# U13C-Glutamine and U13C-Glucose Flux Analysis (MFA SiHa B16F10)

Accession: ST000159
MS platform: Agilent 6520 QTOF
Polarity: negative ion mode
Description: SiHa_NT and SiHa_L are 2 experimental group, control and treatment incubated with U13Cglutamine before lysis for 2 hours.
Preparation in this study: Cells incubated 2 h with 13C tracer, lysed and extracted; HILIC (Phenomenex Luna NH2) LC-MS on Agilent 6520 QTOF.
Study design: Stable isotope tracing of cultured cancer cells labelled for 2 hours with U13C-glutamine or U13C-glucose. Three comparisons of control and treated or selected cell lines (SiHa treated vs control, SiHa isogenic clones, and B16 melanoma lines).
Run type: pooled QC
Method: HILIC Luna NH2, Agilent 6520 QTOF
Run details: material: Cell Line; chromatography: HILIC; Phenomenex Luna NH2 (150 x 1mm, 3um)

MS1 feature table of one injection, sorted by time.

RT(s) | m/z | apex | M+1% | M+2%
1024 | 311.095 | 2.4e3 | - | -
1024 | 306.572 | 2.0e3 | - | -
1024 | 257.927 | 1.7e3 | - | -
1024 | 249.022 | 1.6e3 | - | -
1024 | 687.056 | 1.4e3 | - | -
1024 | 338.053 | 1.4e3 | - | -
1024 | 991.697 | 1.4e3 | - | -
1024 | 194.048 | 1.3e3 | - | -
1024 | 128.037 | 1.2e3 | - | -
1025 | 436.971 | 3.8e3 | - | -
1025 | 991.498 | 1.8e3 | - | -
1025 | 310.090 | 1.6e3 | - | -
1025 | 449.284 | 1.2e3 | - | -
1026 | 293.894 | 3.5e3 | - | -
1026 | 370.021 | 2.3e3 | - | -
1026 | 177.029 | 1.7e3 | - | -
1026 | 356.994 | 1.3e3 | - | -
1027 | 899.376 | 3.5e3 | 49 | -
1027 | 175.951 | 2.5e3 | - | -
1027 | 265.014 | 1.8e3 | - | -
1027 | 304.062 | 1.7e3 | - | -
1028 | 573.116 | 3.0e3 | 33 | 21
1028 | 196.923 | 2.7e3 | - | -
1028 | 435.122 | 1.6e3 | - | -
1028 | 265.148 | 1.5e3 | - | -
1028 | 193.054 | 1.4e3 | - | -
1028 | 143.047 | 1.4e3 | - | -
1028 | 441.875 | 1.2e3 | - | -
1030 | 236.911 | 4.2e3 | - | -
1030 | 285.102 | 1.6e3 | - | -
1030 | 385.158 | 1.4e3 | - | -
1030 | 256.897 | 4.0e3 | - | -
1030 | 311.904 | 1.7e3 | - | -
1030 | 343.069 | 1.2e3 | - | -
1032 | 216.926 | 3.7e3 | - | -
1032 | 254.918 | 3.7e3 | - | -
1032 | 78.961 | 3.6e3 | - | -
1032 | 476.835 | 3.5e3 | - | -
1032 | 214.932 | 3.5e3 | - | -
1032 | 296.880 | 2.5e3 | - | -
1032 | 309.086 | 2.2e3 | - | -
1032 | 450.828 | 1.8e3 | - | -
1032 | 276.887 | 1.6e3 | - | -
1032 | 260.915 | 1.5e3 | - | -
1032 | 514.947 | 1.5e3 | - | -
1032 | 339.892 | 1.4e3 | - | -
1032 | 318.889 | 1.2e3 | - | -
1032 | 618.163 | 1.2e3 | - | -
1032 | 175.949 | 3.5e3 | - | -
1032 | 96.972 | 2.4e3 | - | -
1032 | 658.234 | 1.7e3 | 51 | -
1032 | 442.867 | 1.3e3 | - | -
1032 | 327.960 | 1.2e3 | - | -
1032 | 452.813 | 1.2e3 | - | -
1034 | 235.916 | 4.3e3 | - | -
1034 | 196.929 | 3.6e3 | - | -
1034 | 291.033 | 3.6e3 | - | -
1034 | 354.855 | 3.0e3 | - | -
1034 | 295.884 | 2.1e3 | - | -
1034 | 468.844 | 1.8e3 | - | -
1034 | 198.918 | 1.8e3 | - | -
1034 | 290.880 | 1.7e3 | - | -
1034 | 376.847 | 1.7e3 | - | -
1034 | 454.813 | 1.2e3 | - | -
1034 | 312.983 | 2.5e3 | - | -
1034 | 392.847 | 2.2e3 | - | -
1035 | 313.893 | 3.6e3 | - | -
1035 | 253.925 | 2.2e3 | - | -
1035 | 356.878 | 1.4e3 | - | -
1035 | 265.150 | 1.2e3 | - | -
1035 | 486.858 | 1.2e3 | 50 | -
1036 | 398.859 | 3.7e3 | - | -
1036 | 334.873 | 2.9e3 | - | -
1036 | 416.865 | 2.6e3 | - | -
1036 | 432.825 | 2.4e3 | - | -
1036 | 395.867 | 2.1e3 | - | -
1036 | 316.874 | 1.7e3 | - | -
1036 | 331.902 | 1.6e3 | - | -
1036 | 410.817 | 1.5e3 | - | -
1036 | 348.911 | 1.3e3 | - | -
1037 | 274.891 | 3.9e3 | - | -
1037 | 408.879 | 3.0e3 | 22 | 28
1037 | 214.927 | 2.6e3 | - | -
1037 | 394.841 | 2.2e3 | - | -
1037 | 456.832 | 1.8e3 | 43 | -
1037 | 276.889 | 1.6e3 | - | -
1037 | 330.994 | 1.4e3 | - | -
1037 | 415.874 | 1.3e3 | - | -
1038 | 414.869 | 2.1e3 | - | -
1038 | 278.915 | 1.7e3 | - | -
1038 | 369.009 | 1.6e3 | - | -
1038 | 196.992 | 1.3e3 | - | -
1039 | 437.974 | 1.3e3 | - | -
1040 | 271.101 | 2.1e3 | - | -
1041 | 274.886 | 3.8e3 | - | -
1041 | 392.837 | 1.6e3 | - | -
1041 | 290.884 | 1.3e3 | - | -
1041 | 310.092 | 1.3e3 | - | -
1041 | 318.149 | 1.2e3 | - | -
1042 | 271.594 | 1.7e3 | - | -
1042 | 186.977 | 1.3e3 | - | -
1043 | 230.914 | 1.4e3 | - | -
1043 | 133.011 | 1.3e3 | - | -
1044 | 254.908 | 2.3e3 | - | -
1045 | 275.099 | 2.3e3 | - | -
1045 | 193.053 | 1.6e3 | - | -
1046 | 229.048 | 3.5e3 | - | -
1046 | 216.919 | 1.3e3 | - | -
1047 | 350.856 | 4.3e3 | - | -
1047 | 208.936 | 2.7e3 | - | -
1048 | 176.897 | 4.2e3 | 18 | -
1049 | 150.944 | 1.6e3 | - | -
1049 | 314.896 | 1.4e3 | - | -
1050 | 286.914 | 4.2e3 | 20 | -
1050 | 176.983 | 3.2e3 | - | -
1050 | 168.963 | 1.3e3 | - | -
1051 | 308.084 | 2.8e3 | - | -
1051 | 271.097 | 2.0e3 | - | -
1051 | 260.921 | 1.3e3 | - | -
1052 | 177.037 | 1.9e3 | - | -
1052 | 348.860 | 1.2e3 | - | -
1053 | 116.929 | 4.2e3 | - | -
1053 | 275.106 | 1.8e3 | - | -
1054 | 364.887 | 1.4e3 | - | -
1054 | 157.125 | 1.3e3 | - | -
1054 | 286.077 | 1.2e3 | - | -
1055 | 270.932 | 3.1e3 | - | -
1055 | 362.052 | 2.6e3 | - | -
1055 | 196.995 | 2.3e3 | - | -
1056 | 308.841 | 1.6e3 | - | -
1056 | 230.862 | 1.6e3 | - | -
1057 | 289.068 | 2.0e3 | - | -
1057 | 272.096 | 1.6e3 | - | -
1057 | 305.082 | 1.3e3 | - | -
1058 | 176.932 | 3.0e3 | - | -
1058 | 150.946 | 2.0e3 | - | -
1058 | 364.891 | 1.6e3 | - | -
1058 | 318.886 | 1.3e3 | - | -
1058 | 211.076 | 1.3e3 | - | -
1058 | 372.863 | 1.2e3 | - | -
1059 | 254.960 | 2.2e3 | - | -
1059 | 204.915 | 2.2e3 | - | -
1059 | 146.036 | 1.5e3 | - | -
1060 | 354.850 | 1.3e3 | - | -
1061 | 188.905 | 2.0e3 | - | -
1061 | 332.862 | 1.6e3 | - | -
1061 | 461.291 | 1.2e3 | - | -
1062 | 330.994 | 1.3e3 | - | -
1063 | 288.913 | 2.1e3 | - | -
1063 | 350.854 | 1.7e3 | - | -
1064 | 271.092 | 1.8e3 | - | -
1064 | 449.289 | 1.2e3 | - | -
1066 | 214.916 | 3.4e3 | - | -
1066 | 265.148 | 1.2e3 | - | -
1067 | 236.869 | 1.8e3 | - | -
1067 | 348.849 | 1.3e3 | - | -
1068 | 253.023 | 2.7e3 | - | -
1068 | 254.903 | 2.7e3 | - | -
1068 | 254.963 | 2.4e3 | - | -
1068 | 344.039 | 1.3e3 | - | -
1069 | 204.917 | 1.9e3 | - | -
1069 | 332.867 | 1.5e3 | - | -
1071 | 330.885 | 2.0e3 | - | -
1071 | 192.072 | 1.5e3 | - | -
1072 | 193.057 | 1.8e3 | - | -
1072 | 380.910 | 1.2e3 | - | -
1073 | 174.060 | 2.5e3 | - | -
1073 | 249.025 | 1.8e3 | - | -
1073 | 189.041 | 1.3e3 | - | -
1073 | 264.012 | 1.3e3 | - | -
1074 | 174.062 | 2.5e3 | - | -
1074 | 196.998 | 2.1e3 | - | -
1074 | 358.878 | 1.2e3 | - | -
1075 | 188.907 | 2.7e3 | - | -
1075 | 156.989 | 2.1e3 | - | -
1075 | 348.854 | 1.5e3 | - | -
1076 | 196.911 | 2.7e3 | - | -
1076 | 325.027 | 1.4e3 | - | -
1077 | 214.913 | 3.1e3 | - | -
1077 | 192.956 | 2.1e3 | - | -
1077 | 230.863 | 2.0e3 | - | -
1077 | 211.918 | 1.5e3 | - | -
1078 | 271.099 | 2.5e3 | - | -
1078 | 249.027 | 2.3e3 | - | -
1078 | 380.905 | 1.3e3 | 30 | -
1079 | 422.089 | 3.3e3 | - | -
1079 | 374.857 | 1.5e3 | - | -
1081 | 214.916 | 3.3e3 | - | -
1081 | 177.036 | 2.0e3 | - | -
1081 | 256.960 | 1.2e3 | - | -
1082 | 257.928 | 2.1e3 | - | -
1082 | 192.070 | 1.4e3 | - | -
1082 | 247.048 | 1.4e3 | - | -
1082 | 264.013 | 1.3e3 | - | -
1083 | 271.880 | 1.4e3 | - | -
1083 | 146.031 | 1.3e3 | - | -
1084 | 312.982 | 2.0e3 | - | -
1084 | 295.985 | 1.8e3 | - | -
1084 | 314.882 | 1.3e3 | - | -
1085 | 330.901 | 2.4e3 | - | -
1085 | 196.995 | 2.2e3 | - | -
1085 | 452.098 | 1.5e3 | - | -
1085 | 432.266 | 1.4e3 | - | -
1085 | 433.291 | 1.3e3 | - | -
1086 | 275.017 | 2.8e3 | - | -
1086 | 332.869 | 1.4e3 | - | -
1087 | 208.937 | 1.7e3 | - | -
1087 | 395.866 | 1.3e3 | - | -
1088 | 338.900 | 3.2e3 | - | -
1088 | 308.885 | 1.2e3 | - | -
1089 | 192.952 | 2.0e3 | - | -
1089 | 459.308 | 1.2e3 | - | -
1089 | 307.991 | 1.2e3 | - | -
1090 | 330.848 | 1.7e3 | - | -
1090 | 414.869 | 1.7e3 | 33 | -
1090 | 255.234 | 1.5e3 | - | -
1090 | 616.983 | 1.3e3 | - | -
1090 | 585.048 | 1.2e3 | - | -
1090 | 638.965 | 1.2e3 | - | -
1091 | 318.890 | 1.3e3 | - | -
1092 | 348.847 | 1.6e3 | - | -
1093 | 402.996 | 3.5e3 | 18 | -
1093 | 204.915 | 1.8e3 | - | -
1093 | 742.069 | 1.7e3 | 44 | -
1093 | 344.035 | 1.5e3 | - | -
1094 | 220.889 | 3.3e3 | - | -
1094 | 208.072 | 1.6e3 | - | -
1095 | 285.100 | 1.8e3 | - | -
1095 | 260.918 | 1.5e3 | - | -
1095 | 252.872 | 1.2e3 | - | -
1096 | 299.009 | 3.1e3 | - | -
1096 | 372.971 | 1.9e3 | - | -
1096 | 411.078 | 1.2e3 | - | -
1097 | 414.863 | 1.4e3 | - | -
1099 | 300.011 | 2.2e3 | - | -
1099 | 147.032 | 2.0e3 | - | -
1099 | 116.027 | 1.7e3 | - | -
1099 | 131.027 | 1.6e3 | - | -
1100 | 205.037 | 3.2e3 | - | -
1100 | 293.997 | 2.9e3 | - | -
1100 | 298.007 | 2.6e3 | - | -
1100 | 156.989 | 2.2e3 | - | -
1100 | 87.011 | 1.8e3 | - | -
1100 | 228.977 | 1.8e3 | - | -
1101 | 297.003 | 4.2e3 | - | -
1102 | 254.898 | 2.2e3 | - | -
1102 | 312.899 | 1.4e3 | - | -
1103 | 372.972 | 2.0e3 | 38 | -
1103 | 130.024 | 1.8e3 | - | -
1104 | 133.032 | 1.8e3 | - | -
1104 | 132.031 | 1.7e3 | - | -
1104 | 374.978 | 1.2e3 | - | -
1106 | 177.031 | 2.1e3 | - | -
1107 | 85.031 | 1.8e3 | - | -
1108 | 308.839 | 2.8e3 | - | -
1108 | 312.985 | 1.3e3 | - | -
1109 | 330.847 | 2.2e3 | - | -
1109 | 184.987 | 1.2e3 | - | -
1109 | 193.906 | 1.2e3 | - | -
1110 | 271.879 | 1.7e3 | - | -
1110 | 408.814 | 1.2e3 | - | -
1111 | 270.930 | 4.1e3 | - | -
1111 | 254.902 | 2.3e3 | - | -
1111 | 187.996 | 2.2e3 | - | -
1111 | 249.016 | 1.8e3 | - | -
1111 | 374.859 | 1.4e3 | - | -
1112 | 252.868 | 1.3e3 | - | -
1113 | 352.858 | 3.7e3 | - | -
1113 | 59.017 | 3.3e3 | - | -
1113 | 208.938 | 1.4e3 | - | -
1114 | 254.960 | 2.4e3 | - | -
1116 | 233.049 | 1.5e3 | - | -
1117 | 214.910 | 3.3e3 | - | -
1117 | 374.853 | 1.7e3 | - | -
1117 | 459.307 | 1.2e3 | - | -
1118 | 190.902 | 1.5e3 | - | -
1119 | 94.983 | 2.8e3 | - | -
1120 | 308.884 | 1.3e3 | - | -
1121 | 285.097 | 1.9e3 | - | -
1121 | 177.036 | 1.5e3 | - | -
1121 | 451.307 | 1.5e3 | - | -
1121 | 250.871 | 1.3e3 | - | -
1122 | 220.067 | 1.4e3 | - | -
1122 | 261.129 | 1.2e3 | - | -
1123 | 430.825 | 2.1e3 | - | -
1123 | 313.994 | 1.3e3 | - | -
1123 | 478.089 | 1.2e3 | - | -
1124 | 254.901 | 2.5e3 | - | -
1124 | 313.997 | 1.2e3 | - | -
1124 | 447.275 | 1.2e3 | - | -
1125 | 192.953 | 2.8e3 | - | -
1126 | 402.012 | 4.3e3 | - | -
1126 | 312.899 | 2.0e3 | - | -
1126 | 332.871 | 1.6e3 | - | -
1127 | 249.022 | 2.4e3 | - | -
1127 | 442.142 | 1.4e3 | - | -
1127 | 439.964 | 1.2e3 | - | -
1128 | 416.270 | 1.8e3 | - | -
1129 | 219.565 | 1.7e3 | - | -
1130 | 490.795 | 1.4e3 | - | -
1130 | 250.875 | 1.3e3 | - | -
1130 | 408.823 | 1.2e3 | - | -
1131 | 294.991 | 1.2e3 | - | -
1131 | 451.302 | 1.2e3 | - | -
1132 | 272.881 | 3.5e3 | - | -
1132 | 176.047 | 3.2e3 | - | -
1132 | 312.989 | 1.7e3 | - | -
1132 | 276.875 | 1.4e3 | - | -
1132 | 390.815 | 1.3e3 | - | -
1132 | 289.061 | 1.2e3 | - | -
1133 | 308.839 | 3.3e3 | - | -
1134 | 236.866 | 2.7e3 | - | -
1134 | 156.987 | 2.2e3 | - | -
1134 | 364.890 | 1.7e3 | - | -
1136 | 332.860 | 1.8e3 | - | -
1136 | 475.303 | 1.2e3 | - | -
1136 | 328.056 | 1.2e3 | - | -
1137 | 254.897 | 2.2e3 | - | -
1137 | 271.883 | 2.2e3 | - | -
1137 | 204.916 | 1.3e3 | - | -
1137 | 276.879 | 1.3e3 | - | -
1139 | 253.022 | 2.9e3 | - | -
1139 | 439.881 | 1.6e3 | - | -
1139 | 250.869 | 1.3e3 | - | -
1140 | 440.950 | 2.8e3 | - | -
1140 | 354.853 | 1.4e3 | - | -
1140 | 193.905 | 1.3e3 | - | -
1141 | 408.013 | 2.6e3 | - | -
1141 | 480.972 | 1.4e3 | - | -
1141 | 252.868 | 1.2e3 | - | -
1142 | 211.078 | 1.2e3 | - | -
1143 | 424.978 | 1.4e3 | - | -
1144 | 448.005 | 3.8e3 | - | -
1144 | 146.032 | 1.5e3 | - | -
1145 | 188.905 | 3.6e3 | - | -
1145 | 271.100 | 1.8e3 | - | -
1145 | 485.974 | 1.2e3 | 41 | -
1146 | 346.057 | 3.0e3 | - | -
1146 | 308.080 | 3.0e3 | - | -
1146 | 134.936 | 1.3e3 | - | -
1147 | 168.964 | 1.4e3 | - | -
1148 | 504.001 | 4.0e3 | 26 | -
1148 | 272.094 | 1.3e3 | - | -
1148 | 468.997 | 1.3e3 | - | -
1149 | 307.080 | 3.5e3 | - | -
1149 | 428.029 | 1.9e3 | - | -
1150 | 272.884 | 3.4e3 | 18 | -
1150 | 230.862 | 2.8e3 | - | -
1150 | 432.265 | 1.4e3 | - | -
1150 | 265.007 | 1.4e3 | - | -
1151 | 312.891 | 2.3e3 | - | -
1151 | 196.995 | 2.2e3 | - | -
1151 | 272.092 | 1.7e3 | - | -
1152 | 248.871 | 4.3e3 | - | -
1152 | 236.865 | 2.6e3 | - | -
1152 | 354.856 | 1.8e3 | - | -
1152 | 192.071 | 1.5e3 | - | -
1153 | 177.037 | 1.7e3 | - | -
1153 | 358.879 | 1.2e3 | - | -
1154 | 330.900 | 3.4e3 | - | -
1154 | 254.901 | 2.4e3 | 44 | -
1154 | 150.945 | 2.0e3 | - | -
1154 | 211.916 | 1.9e3 | - | -
1154 | 490.801 | 1.8e3 | - | -
1154 | 252.867 | 1.5e3 | - | -
1154 | 247.050 | 1.3e3 | - | -
1154 | 250.873 | 1.2e3 | - | -
1156 | 408.819 | 1.3e3 | - | -
1156 | 447.278 | 1.3e3 | - | -
1157 | 285.098 | 1.9e3 | 23 | -
1157 | 413.873 | 1.2e3 | - | -
1158 | 348.851 | 2.2e3 | - | -
1158 | 271.096 | 1.8e3 | - | -
1159 | 408.825 | 1.6e3 | - | -
1160 | 249.023 | 1.9e3 | - | -
1160 | 311.089 | 1.2e3 | - | -
1161 | 193.052 | 1.8e3 | - | -
1161 | 241.057 | 1.5e3 | - | -
1161 | 146.039 | 1.3e3 | - | -
1161 | 433.289 | 1.2e3 | - | -
1161 | 328.072 | 1.2e3 | - | -
1162 | 304.060 | 3.7e3 | - | -
1162 | 285.050 | 2.5e3 | - | -
1162 | 196.062 | 1.9e3 | - | -
1162 | 288.913 | 1.8e3 | - | -
1162 | 395.973 | 1.7e3 | - | -
1162 | 326.084 | 1.6e3 | - | -
1162 | 314.880 | 1.3e3 | - | -
1162 | 211.515 | 1.2e3 | - | -
1162 | 423.040 | 1.2e3 | - | -
1163 | 325.080 | 3.7e3 | - | -
1163 | 866.354 | 1.9e3 | 85 | -
1164 | 342.046 | 4.0e3 | - | -
1164 | 216.054 | 3.4e3 | - | -
1164 | 324.077 | 3.0e3 | - | -
1164 | 257.927 | 2.6e3 | - | -
1164 | 288.910 | 2.0e3 | - | -
1164 | 577.237 | 1.5e3 | 89 | -
1165 | 272.880 | 3.3e3 | - | -
1165 | 380.002 | 1.6e3 | - | -
